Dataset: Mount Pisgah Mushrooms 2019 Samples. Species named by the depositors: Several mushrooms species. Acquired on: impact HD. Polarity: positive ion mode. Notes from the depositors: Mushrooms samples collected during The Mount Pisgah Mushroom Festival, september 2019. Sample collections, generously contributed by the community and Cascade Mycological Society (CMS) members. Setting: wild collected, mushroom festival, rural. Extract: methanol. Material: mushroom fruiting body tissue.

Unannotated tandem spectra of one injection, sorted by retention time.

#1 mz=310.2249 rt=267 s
strong (>30%): 243.1696 173.0839 167.1315 144.0571 84.0135
medium (5-30%): 291.0520 277.1762 263.0542 244.1705 187.0598 165.1154 156.0583 145.0742 105.0403 104.0061 95.0312 91.0238 86.0664

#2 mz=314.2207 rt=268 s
strong (>30%): 253.1796 243.1702 210.2018 173.0853 109.0727 105.0404 95.0560
medium (5-30%): 254.1922 244.1715 197.1155 159.0953 145.0779 144.0610 133.0741 131.0589 104.0054 91.0240 85.9938

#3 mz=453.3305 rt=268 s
strong (>30%): 310.2345 309.2303 280.2499
medium (5-30%): 451.2181 281.2532 279.2372 278.2343 235.1876 149.1080 147.0936 144.0565 133.0774 121.0754 109.0737 107.0574 98.9545 95.0566 81.0390

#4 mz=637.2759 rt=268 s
strong (>30%): 311.2456
medium (5-30%): 335.2498 335.2061 322.1982 321.1930 312.2506 247.0444 154.9871 98.9538
weak (<5%): 635.3886 634.3889 337.2583 229.0304 138.0319 109.0729 95.0560

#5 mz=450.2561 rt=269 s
strong (>30%): 309.2303 280.2492
medium (5-30%): 310.2344 281.2531 278.2352 144.0554 109.0736
weak (<5%): 335.2393 243.1938 161.1111 154.9881 147.0950 121.0744 107.0555 98.9537 93.0418

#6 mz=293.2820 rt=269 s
strong (>30%): 293.2818
medium (5-30%): 223.1992 153.1153
weak (<5%): 291.1817 237.2155 235.2008 224.2030 210.2024 207.1660 194.1582 180.1413 179.1337 167.1323 154.1183 138.0900 133.0764 124.0737 119.0600

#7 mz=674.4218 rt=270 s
strong (>30%): 245.0667
medium (5-30%): 337.2611 246.0723 201.0744 186.0487
weak (<5%): 335.2079 247.0688 202.0808

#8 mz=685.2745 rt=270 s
strong (>30%): 348.9958 337.2625
medium (5-30%): 685.2739 349.9990 338.2664 330.9849 256.9441 194.9833 176.9713
weak (<5%): 339.2688 274.9554 269.0259

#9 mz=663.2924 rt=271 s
strong (>30%): 337.2629
medium (5-30%): 338.2664 229.0299 154.9873
weak (<5%): 247.0419 234.9598 211.0182 172.9995

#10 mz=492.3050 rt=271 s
strong (>30%): 184.0529
medium (5-30%): 492.3011 489.3565 474.2950 311.2454 237.1373 236.1308 185.0551 104.0787 86.0660
weak (<5%): 309.2295 124.9739 119.0589

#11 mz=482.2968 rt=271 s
strong (>30%): 482.2964 339.2173 144.0562
medium (5-30%): 409.3002 356.1882 340.2221 338.1735 213.1046 206.0821 195.0929 184.0523 145.0610 107.0566 97.0463
weak (<5%): 480.3474 462.3359 309.2249 104.0789

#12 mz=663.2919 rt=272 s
strong (>30%): 337.2629
medium (5-30%): 338.2663 234.9597 229.0298 154.9872
weak (<5%): 339.2690 290.9894 247.0417 211.0179 172.9993 98.9552

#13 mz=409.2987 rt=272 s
strong (>30%): 409.2984 283.1880 265.1763 167.1323
medium (5-30%): 284.1910 266.1797 168.1356
weak (<5%): 221.1835 213.1051 195.0933 127.0854 97.0470

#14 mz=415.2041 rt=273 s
strong (>30%): 119.0588
medium (5-30%): 135.0552 120.0623 107.0575
weak (<5%): 91.0242

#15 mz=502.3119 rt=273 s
strong (>30%): 135.0554 119.0587 88.0818 86.0659
medium (5-30%): 415.2037 120.0624 107.0572 87.0692
weak (<5%): 281.1248 136.0585 133.0393 129.0286 90.0613 89.0848

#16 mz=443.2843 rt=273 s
strong (>30%): 443.2842 317.1741 299.1628 201.1194
medium (5-30%): 318.1768 300.1656 236.1321 202.1230 105.0415
weak (<5%): 255.1702 200.1115 127.0856

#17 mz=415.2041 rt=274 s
strong (>30%): 119.0587
medium (5-30%): 135.0554 120.0619 107.0574
weak (<5%): 91.0243

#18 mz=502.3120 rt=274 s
strong (>30%): 119.0587 88.0819 86.0659
medium (5-30%): 135.0553 120.0623 87.0689
weak (<5%): 107.0573 90.0609

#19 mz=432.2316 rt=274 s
strong (>30%): 135.0552 119.0586
medium (5-30%): 429.3024 236.1338 136.0588 120.0623 107.0569
weak (<5%): 430.3053 286.2026 144.0550 133.0398 129.0288 91.0249

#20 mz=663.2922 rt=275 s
strong (>30%): 337.2628
medium (5-30%): 338.2662 234.9601 229.0294 154.9871
weak (<5%): 290.9897 247.0419 211.0180 172.9993 98.9549

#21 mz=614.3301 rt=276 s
strong (>30%): 530.2842 337.2628 311.2459
medium (5-30%): 531.2874 513.2765 512.2731 338.2662 312.2491 294.0617 283.0047 263.2228 220.0184 188.0715 170.0586 154.9870 152.0472 140.0461 122.0335

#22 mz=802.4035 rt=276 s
strong (>30%): 586.3124 556.3021 337.2627
medium (5-30%): 766.3815 749.3746 748.3692 587.3157 568.3015 557.3041 538.2908 350.1351 338.2661 332.1226 250.0321 188.0713 170.0596 152.0470 140.0458

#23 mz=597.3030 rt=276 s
strong (>30%): 337.2627
medium (5-30%): 338.2661 263.2223 154.9871 98.9551
weak (<5%): 335.0624 261.0213 172.9990 95.0558

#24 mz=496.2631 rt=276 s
strong (>30%): 311.2456 306.2665
medium (5-30%): 324.2417 312.2499 307.2699 237.2052 194.9832 172.9993 154.9871 98.9546 88.0090 86.0659
weak (<5%): 219.1937 135.0915 106.0224

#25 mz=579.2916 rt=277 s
strong (>30%): 337.2623 154.9871
medium (5-30%): 338.2663 317.0512 263.2221 245.2092 137.1075 123.0906 109.0731 98.9554 95.0558 81.0386
weak (<5%): 264.2246 163.1257 155.9905 147.0927 133.0759 121.0746

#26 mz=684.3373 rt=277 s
strong (>30%): 337.2632 214.0526 196.0406 166.0276
medium (5-30%): 601.2950 600.2917 338.2665 232.0642 215.0566 184.0399 168.0426 167.0306 150.0317 122.0340 120.0180
weak (<5%): 630.3016 197.0436 152.0467

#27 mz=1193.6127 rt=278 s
strong (>30%): 337.2630
medium (5-30%): 579.2914 561.2813 338.2663 335.0630 317.0512 263.2223 154.9874
weak (<5%): 580.2944

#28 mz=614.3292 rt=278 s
strong (>30%): 337.2629
medium (5-30%): 338.2664 263.2217 154.9871
weak (<5%): 439.2153 335.0627 317.0515 283.0045 261.0221

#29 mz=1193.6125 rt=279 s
strong (>30%): 337.2631
medium (5-30%): 579.2906 561.2809 338.2663 335.0631 317.0514 263.2226 154.9872
weak (<5%): 580.2930 339.2676

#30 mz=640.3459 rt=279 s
strong (>30%): 337.2628
medium (5-30%): 338.2663 220.0191 188.0715
weak (<5%): 286.0545 268.0433

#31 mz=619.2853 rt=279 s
strong (>30%): 619.2846 540.0039 439.2160 337.2629 283.0052
medium (5-30%): 558.0139 477.9848 473.1939 457.2277 440.2210 393.9612 377.2571 357.0467 339.2689 338.2667 264.9936 203.0332 176.9713

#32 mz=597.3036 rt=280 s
strong (>30%): 337.2627
medium (5-30%): 514.3705 338.2669 263.2228 154.9871 98.9552 95.0559
weak (<5%): 515.3732 339.2703 335.0637 261.0223 236.1332 172.9993 109.0734 81.0383

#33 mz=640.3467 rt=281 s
strong (>30%): 337.2630
medium (5-30%): 338.2669 220.0190 188.0718
weak (<5%): 268.0434

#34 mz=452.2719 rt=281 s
strong (>30%): 311.2462
medium (5-30%): 312.2496 280.2503 154.9872
weak (<5%): 281.2535 237.2044 135.0917 121.0748 97.0721 95.0562

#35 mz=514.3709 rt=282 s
strong (>30%): 514.3708 236.1326
medium (5-30%): 496.3575 478.3496 429.2545 237.1359
weak (<5%): 497.3614 479.3509 457.2271 144.0773

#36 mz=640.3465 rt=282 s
strong (>30%): 556.3015 337.2633 188.0717
medium (5-30%): 604.3248 586.3130 557.3052 539.2938 538.2906 338.2667 294.0606 220.0194 206.0833 170.0592 152.0471 140.0464 122.0337
weak (<5%): 605.3278 189.0758

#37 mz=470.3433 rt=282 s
strong (>30%): 470.3428 236.1328
medium (5-30%): 453.3352 452.3318 237.1362
weak (<5%): 144.0780

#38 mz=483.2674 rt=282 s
strong (>30%): 311.2460 184.0525
medium (5-30%): 312.2500 237.2028 172.9995 154.9874 135.0925
weak (<5%): 236.1327 137.1086 121.0743 105.0421 98.9556 95.0563 86.0663 83.0547

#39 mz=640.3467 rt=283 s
strong (>30%): 556.3015 337.2635 188.0717
medium (5-30%): 604.3245 586.3137 557.3045 539.2946 538.2909 338.2666 294.0607 220.0191 206.0835 170.0595 152.0473 140.0461 122.0338
weak (<5%): 339.2696 189.0749

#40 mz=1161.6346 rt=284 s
strong (>30%): 641.3503 640.3461 604.3244 556.3025
medium (5-30%): 642.3520 623.3384 622.3354 605.3272 586.3134 558.3081 557.3054 538.2913 338.2664 337.2633 206.0837 188.0714 152.0473
weak (<5%): 478.2880

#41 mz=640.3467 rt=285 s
strong (>30%): 556.3013 337.2633 188.0716
medium (5-30%): 586.3129 557.3047 539.2933 538.2905 338.2667 294.0606 220.0193 206.0838 170.0597 152.0473 140.0461 122.0338
weak (<5%): 604.3235 339.2697 276.0485

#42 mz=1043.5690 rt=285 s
strong (>30%): 522.2795 337.2632
medium (5-30%): 523.2835 504.2678 478.2884 417.2336 350.2591 338.2666 263.2220 154.9870 106.0221
weak (<5%): 505.2730 260.0378 172.9996 88.0089

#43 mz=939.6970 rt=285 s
strong (>30%): 471.3458 470.3430 337.2623
medium (5-30%): 452.3322 338.2670
weak (<5%): 492.3265 478.2890 472.3480 236.1330

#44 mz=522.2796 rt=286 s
strong (>30%): 337.2631 184.0526
medium (5-30%): 350.2586 338.2665 263.2221 185.0566 172.9995 154.9874 98.9551 88.0092
weak (<5%): 245.2105 109.0733 106.0220 95.0559 81.0387

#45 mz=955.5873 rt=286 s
strong (>30%): 337.2627
medium (5-30%): 478.2875 338.2668
weak (<5%): 479.2897

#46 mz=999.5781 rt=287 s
strong (>30%): 520.3368 184.0527
medium (5-30%): 521.3401 338.2672 337.2628 185.0565
weak (<5%): 522.3431 478.2877

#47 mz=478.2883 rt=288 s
strong (>30%): 393.2534 337.2631
medium (5-30%): 394.2575 377.2552 338.2668 306.2676 184.0529 95.0558
weak (<5%): 263.2228 161.1096 133.0765 109.0736 104.0787 81.0388

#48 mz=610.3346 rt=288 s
strong (>30%): 337.2630 174.0546 158.0579 140.0457
medium (5-30%): 557.3036 556.3004 538.2872 457.2253 339.1818 338.2658 321.1712 294.0607 293.1955 279.0600 220.0186 176.0704 156.0427 122.0328

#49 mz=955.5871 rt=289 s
strong (>30%): 479.2916 478.2883 337.2632
medium (5-30%): 461.2804 460.2770 338.2667
weak (<5%): 480.2938 417.2330 306.2670 263.2221 216.0450

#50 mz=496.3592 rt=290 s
strong (>30%): 496.3586 473.1931 457.2272 236.1327
medium (5-30%): 478.3475 474.1971 458.2291 455.1809 337.2625 237.1364
weak (<5%): 479.3500 456.1870 439.2153 337.1935 194.9836 144.0776

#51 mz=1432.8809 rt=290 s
strong (>30%): 478.2883
medium (5-30%): 479.2915 460.2773 337.2633
weak (<5%): 480.2942 338.2667

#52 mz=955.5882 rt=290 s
strong (>30%): 478.2885 337.2634
medium (5-30%): 479.2917 461.2797 460.2772 338.2667 306.2672 263.2223 216.0449
weak (<5%): 480.2951 417.2338 339.2695

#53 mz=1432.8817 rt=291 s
strong (>30%): 520.3369 478.2881
medium (5-30%): 1040.6907 1039.6819 542.3191 521.3416 479.2914 460.2809 337.2659
weak (<5%): 1061.6578 1041.6881 955.5903 543.3195 522.3455 480.2924 104.0797

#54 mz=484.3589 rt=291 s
strong (>30%): 484.3589 236.1327
medium (5-30%): 466.3488 237.1362
weak (<5%): 144.0780

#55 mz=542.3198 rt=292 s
strong (>30%): 483.2437 104.0788
medium (5-30%): 542.3182 484.2478 337.2632 184.0529 146.9579 86.0657
weak (<5%): 485.2500 473.1951 439.2163 338.2654

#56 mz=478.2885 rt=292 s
strong (>30%): 337.2632
medium (5-30%): 475.3691 338.2658 308.2825 306.2661 263.2230 239.1401 238.1366 237.1357 154.9890
weak (<5%): 339.2673 307.2701 236.1312 135.0916 109.0734 107.0567 95.0561 81.0385

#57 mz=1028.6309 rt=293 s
strong (>30%): 520.3368
medium (5-30%): 522.3441 521.3402 502.3261 184.0530 104.0787
weak (<5%): 337.2624

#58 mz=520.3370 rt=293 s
strong (>30%): 184.0526
medium (5-30%): 520.3365 431.2705 185.0560 124.9735 104.0786 86.0657
weak (<5%): 502.3263 337.2639

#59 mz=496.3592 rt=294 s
strong (>30%): 496.3596 407.2696 236.1326
medium (5-30%): 494.3411 478.3477 408.2735 391.2742 237.1361
weak (<5%): 479.3505 409.2764 392.2764 313.2621 144.0776

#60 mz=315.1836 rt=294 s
strong (>30%): 187.0914
medium (5-30%): 315.1835 271.1913 227.1255 213.1089 209.1139 199.0920 188.0954 175.0902 171.0587 157.0426 147.0569 145.0406 131.0594
weak (<5%): 269.1750 173.0747 159.0950 149.0723

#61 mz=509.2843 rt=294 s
strong (>30%): 420.2728 419.2703 337.2632
medium (5-30%): 507.3440 506.3410 421.2769 404.2766 403.2737 338.2662 184.0524 154.9875
weak (<5%): 447.2655 98.9552

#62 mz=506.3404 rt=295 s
strong (>30%): 419.2695
medium (5-30%): 506.3402 420.2729 403.2735
weak (<5%): 447.2655 421.2756 404.2773 337.2632

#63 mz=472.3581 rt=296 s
strong (>30%): 472.3584 236.1325
medium (5-30%): 455.3505 454.3471 237.1358 144.0777

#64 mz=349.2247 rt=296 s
strong (>30%): 349.2239
medium (5-30%): 347.2457
weak (<5%): 347.2110 282.2027 260.1145 222.1044 215.0030 214.1494 213.1436 185.1116 172.9316 167.0897 133.0748 131.0614 119.0561 109.0738 95.0565 86.0639

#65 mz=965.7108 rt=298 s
strong (>30%): 494.3412
medium (5-30%): 496.3477 495.3445 472.3582 407.2696 391.2737
weak (<5%): 408.2729

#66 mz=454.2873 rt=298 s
strong (>30%): 313.2614
medium (5-30%): 437.3353 337.2628 314.2654 295.2292 282.2652 194.0816 173.1119 154.9881 144.0773 121.0751 95.0554
weak (<5%): 438.3383 315.2229 239.2182 236.1328 148.0728 109.0729

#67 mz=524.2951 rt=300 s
strong (>30%): 339.2787
medium (5-30%): 352.2744 340.2822 265.2371 172.9992 154.9870 98.9553 88.0088
weak (<5%): 353.2766 341.2855 121.0743 106.0215

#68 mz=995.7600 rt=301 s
strong (>30%): 499.3788 498.3762
medium (5-30%): 500.3812 480.3644 236.1327
weak (<5%): 481.3677

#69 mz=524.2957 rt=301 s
strong (>30%): 434.2895 339.2788
medium (5-30%): 522.3628 521.3609 435.2932 433.2865 419.2961 418.2950 352.2753 340.2822 184.0529 172.9991 154.9877
weak (<5%): 417.2904 265.2387 88.0091

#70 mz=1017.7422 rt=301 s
strong (>30%): 520.3579
medium (5-30%): 522.3625 521.3613 433.2866 417.2909
weak (<5%): 1017.7426 498.3747 434.2902

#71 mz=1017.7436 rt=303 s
strong (>30%): 521.3602 520.3580
medium (5-30%): 522.3627 433.2867 417.2909
weak (<5%): 434.2895

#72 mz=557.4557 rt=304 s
strong (>30%): 498.3754 236.1331
medium (5-30%): 499.3783 480.3628
weak (<5%): 500.3763 481.3677 300.2200 237.1344

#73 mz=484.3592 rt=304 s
strong (>30%): 484.3591 236.1326 222.1160 130.0607
medium (5-30%): 468.3640 340.2827 237.1364 223.1195 176.1072 144.0778 102.0266 84.0506
weak (<5%): 481.3714 438.3534 341.2852 337.2650 162.0903

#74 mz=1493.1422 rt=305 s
strong (>30%): 499.3792 498.3759
medium (5-30%): 996.7646 995.7615 500.3817
